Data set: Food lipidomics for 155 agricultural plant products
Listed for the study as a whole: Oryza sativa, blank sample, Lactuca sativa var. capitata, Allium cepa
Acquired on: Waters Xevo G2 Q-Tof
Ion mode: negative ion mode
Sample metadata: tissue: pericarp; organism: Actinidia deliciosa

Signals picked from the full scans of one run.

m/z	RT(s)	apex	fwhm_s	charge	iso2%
115.004	676	1.0e2	4	-	-
265.142	676	1.8e2	2	-	-
1147.024	676	2.3e2	5	-	-
157.051	676	1.5e2	2	-	-
669.445	677	2.7e2	2	-	-
1199.986	677	4.6e2	3	-	-
123.058	677	2.6e2	1	-	-
133.015	677	2.4e2	2	-	-
324.717	677	2.3e2	1	-	-
322.719	678	3.4e2	5	-	-
195.812	678	2.8e2	2	-	-
138.020	678	1.8e2	2	-	-
320.718	678	3.0e2	1	-	-
157.932	678	2.4e2	2	-	-
239.129	678	1.9e2	1	-	-
111.006	678	1.2e2	3	-	-
137.034	678	1.2e2	2	-	-
1202.007	678	2.2e2	2	1	-
124.054	678	1.6e2	3	-	-
106.041	678	1.3e2	2	-	-
1146.042	679	4.0e2	4	-	-
1148.064	679	2.1e2	2	-	-
101.937	679	1.6e2	1	-	-
142.883	679	3.0e2	3	-	-
197.804	679	2.5e2	1	-	-
123.053	679	1.1e2	2	-	-
671.472	679	2.2e2	1	-	-
243.953	679	1.2e2	2	-	-
107.022	679	1.1e2	2	-	-
115.924	680	1.8e2	1	-	-
1201.003	680	3.3e2	1	-	-
146.965	680	4.2e2	4	-	-
144.881	680	3.4e2	4	-	-
1200.011	680	2.0e2	1	-	-
130.992	680	1.6e2	1	-	-
221.841	681	3.9e2	1	-	-
195.811	681	1.9e2	2	-	-
142.880	681	3.0e2	1	-	-
107.026	681	2.7e2	1	-	-
122.033	681	1.2e2	3	-	-
197.806	682	2.8e2	2	-	-
671.458	682	2.1e2	3	-	-
123.059	682	2.0e2	2	-	-
137.010	682	1.3e2	1	-	-
199.814	682	2.5e2	2	-	-
124.053	682	2.2e2	3	-	-
195.806	682	1.8e2	2	-	-
146.878	682	1.3e2	1	-	-
669.439	683	2.2e2	2	-	-
121.043	683	1.2e2	2	-	-
669.450	683	2.3e2	3	-	-
106.040	684	3.7e2	1	-	-
695.456	684	2.8e2	2	-	-
191.021	684	2.7e2	2	-	-
694.459	684	1.3e2	3	-	-
101.934	684	2.7e2	2	-	-
187.937	684	2.4e2	1	-	-
146.969	685	4.3e2	1	-	-
107.020	685	1.3e2	2	-	-
324.716	685	3.8e2	2	-	-
320.711	685	3.4e2	1	-	-
671.473	685	2.3e2	2	-	-
133.014	685	2.2e2	2	-	-
123.058	685	1.8e2	4	-	-
109.045	686	2.1e2	2	-	-
1203.003	686	5.6e2	2	1	-
299.201	686	5.5e2	4	-	-
671.462	686	3.2e2	3	-	-
146.966	686	4.3e2	2	-	-
142.880	686	2.4e2	3	-	-
121.042	686	1.1e2	2	-	-
221.842	687	2.0e2	4	-	-
187.938	687	1.5e2	2	-	-
109.041	687	5.2e2	5	-	-
171.946	687	1.2e2	3	-	-
123.054	688	1.5e2	1	-	-
322.722	688	3.1e2	3	-	-
144.881	688	4.5e2	7	-	-
182.837	688	2.0e2	4	-	-
734.460	688	1.3e2	1	-	-
219.845	689	5.1e2	2	-	-
300.207	689	1.3e2	2	-	-
106.041	689	3.8e2	2	-	-
130.041	689	1.2e2	5	-	-
1202.013	690	4.9e2	3	-	-
670.446	690	1.9e2	2	-	-
150.067	690	1.3e2	3	-	-
157.053	690	1.1e2	2	-	-
318.721	690	1.6e2	4	-	-
133.018	690	1.5e2	2	-	-
191.021	691	3.5e2	5	-	-
288.757	691	3.3e2	2	-	-
101.932	691	2.0e2	4	-	-
669.448	691	1.4e2	4	-	-
169.877	691	1.3e2	2	-	-
322.720	691	3.8e2	4	-	-
485.288	691	1.8e2	2	-	-
146.965	691	4.5e2	3	-	-
195.812	691	3.5e2	2	-	-
124.051	691	2.6e2	3	-	-
